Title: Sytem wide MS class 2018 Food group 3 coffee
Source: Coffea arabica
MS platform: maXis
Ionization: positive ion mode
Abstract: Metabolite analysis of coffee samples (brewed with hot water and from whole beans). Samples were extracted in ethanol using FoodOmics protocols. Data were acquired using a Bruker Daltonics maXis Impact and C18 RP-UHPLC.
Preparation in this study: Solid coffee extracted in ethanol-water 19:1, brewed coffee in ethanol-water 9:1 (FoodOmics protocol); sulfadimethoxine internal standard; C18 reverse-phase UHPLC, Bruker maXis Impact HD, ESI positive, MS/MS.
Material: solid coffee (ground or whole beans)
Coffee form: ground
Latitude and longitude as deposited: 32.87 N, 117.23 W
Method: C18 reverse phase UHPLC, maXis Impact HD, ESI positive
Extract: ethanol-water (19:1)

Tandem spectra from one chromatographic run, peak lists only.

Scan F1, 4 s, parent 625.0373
622.0289 / 100; 623.0317 / 17; 540.0060 / 11; 477.9889 / 4; 558.0172 / 4; 475.9928 / 3

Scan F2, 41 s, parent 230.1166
215.0932 / 100; 230.1177 / 49; 200.0687 / 39; 172.0781 / 8; 154.0675 / 5; 216.0979 / 5

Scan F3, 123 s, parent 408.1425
232.0715 / 100; 241.0770 / 87; 217.0697 / 55; 320.1062 / 36; 166.0453 / 35; 287.0655 / 21; 153.0441 / 17; 204.0627 / 16;
235.0822 / 15; 223.0702 / 14; 210.0788 / 14; 144.0336 / 14; 195.0883 / 13; 175.0475 / 13; 194.0800 / 12; 214.0584 / 11;
187.0497 / 10; 138.0659 / 9

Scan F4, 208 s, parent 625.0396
622.0291 / 100; 623.0323 / 17; 540.0057 / 12; 477.9887 / 4; 558.0164 / 4; 475.9933 / 2; 393.9710 / 2

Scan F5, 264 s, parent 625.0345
622.0292 / 100; 623.0325 / 17; 540.0060 / 10; 477.9890 / 4; 558.0155 / 4; 393.9708 / 2; 475.9922 / 2; 455.9896 / 2

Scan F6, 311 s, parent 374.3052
374.3057 / 100; 276.4830 / 10; 58.9622 / 9; 307.4901 / 5

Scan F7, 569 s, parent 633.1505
633.1514 / 100; 357.0692 / 3

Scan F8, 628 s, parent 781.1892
781.1867 / 100; 284.8129 / 6; 226.9513 / 5

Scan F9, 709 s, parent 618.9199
615.5804 / 100; 616.5839 / 68; 540.0023 / 51; 477.9884 / 15; 558.0225 / 14; 455.9860 / 11; 476.0001 / 11; 415.9679 / 9;
295.8946 / 8; 237.9805 / 8; 368.9421 / 7; 408.9428 / 7; 413.9729 / 6

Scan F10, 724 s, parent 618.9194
615.5836 / 100; 616.5847 / 83; 540.0073 / 47; 477.9889 / 30; 393.9631 / 21; 368.9527 / 15; 558.0089 / 14; 415.9768 / 12;
476.0001 / 11; 237.9801 / 11; 152.9651 / 11; 436.9395 / 10; 226.9527 / 9

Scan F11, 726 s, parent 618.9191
615.5792 / 100; 616.5793 / 50; 540.0020 / 37; 558.0269 / 25; 477.9847 / 23; 455.9827 / 16; 413.9685 / 13; 557.9880 / 13;
295.8958 / 12; 351.9547 / 11

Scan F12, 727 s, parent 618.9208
615.5826 / 100; 616.5820 / 89; 540.0060 / 73; 477.9964 / 42; 558.0174 / 26; 195.9713 / 25; 368.9515 / 25; 393.9739 / 22;
475.9957 / 16; 331.9576 / 14

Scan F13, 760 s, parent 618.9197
540.0084 / 100; 477.9905 / 45; 616.5817 / 34; 615.5891 / 29; 558.0117 / 27; 331.9429 / 20; 263.9559 / 19; 436.9491 / 19;
195.9669 / 19; 455.9897 / 19; 415.9673 / 18; 475.9990 / 18

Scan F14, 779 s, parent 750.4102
709.3813 / 100; 711.3781 / 56; 710.3817 / 49; 712.3809 / 28; 368.9543 / 11; 317.8815 / 5; 436.9345 / 5; 541.9392 / 4;
295.8918 / 4

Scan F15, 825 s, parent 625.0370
622.0291 / 100; 623.0319 / 18; 540.0068 / 12; 477.9895 / 5; 558.0164 / 4; 475.9931 / 3; 393.9702 / 2
